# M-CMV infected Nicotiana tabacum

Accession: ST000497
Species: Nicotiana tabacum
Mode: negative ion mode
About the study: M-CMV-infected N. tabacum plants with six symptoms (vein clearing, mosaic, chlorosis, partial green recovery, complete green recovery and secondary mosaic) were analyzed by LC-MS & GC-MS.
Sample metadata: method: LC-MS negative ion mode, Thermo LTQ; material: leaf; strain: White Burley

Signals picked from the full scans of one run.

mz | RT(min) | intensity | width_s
359.2 | 3.08 | 6.1e2 | 11
448.2 | 3.08 | 1.2e3 | 3
421.1 | 3.08 | 1.1e3 | 4
263.1 | 3.08 | 9.0e2 | 3
466.2 | 3.08 | 6.9e2 | 5
344.9 | 3.08 | 6.6e2 | 6
319.7 | 3.08 | 6.4e2 | 10
730.3 | 3.08 | 6.2e2 | 3
417.3 | 3.09 | 1.2e3 | 3
365.3 | 3.09 | 1.1e3 | 8
724.3 | 3.09 | 6.4e2 | 3
407.1 | 3.09 | 6.0e2 | 10
421.4 | 3.09 | 5.6e2 | 8
471.2 | 3.09 | 5.3e2 | 5
769.7 | 3.09 | 5.1e2 | 3
445.3 | 3.10 | 2.6e3 | 2
222.3 | 3.10 | 8.9e2 | 9
254.6 | 3.11 | 2.0e3 | 4
645.3 | 3.11 | 7.6e2 | 5
646.4 | 3.11 | 6.0e2 | 3
280.4 | 3.12 | 7.4e2 | 5
683.1 | 3.12 | 6.1e2 | 2
483.2 | 3.12 | 5.2e2 | 4
479.3 | 3.13 | 2.5e3 | 3
355.4 | 3.13 | 5.0e2 | 4
225.1 | 3.14 | 3.8e3 | 3
869.4 | 3.14 | 3.1e3 | 3
214.2 | 3.14 | 2.5e3 | 3
251.0 | 3.14 | 1.1e3 | 4
450.1 | 3.14 | 8.3e2 | 3
523.2 | 3.14 | 7.3e2 | 3
273.0 | 3.14 | 7.0e2 | 5
204.1 | 3.14 | 6.4e2 | 3
196.1 | 3.14 | 5.5e2 | 9
853.4 | 3.14 | 5.4e2 | 8
206.9 | 3.14 | 4.6e3 | 2
254.3 | 3.14 | 2.1e3 | 3
291.2 | 3.14 | 9.3e2 | 8
552.8 | 3.14 | 7.2e2 | 2
372.7 | 3.14 | 5.6e2 | 6
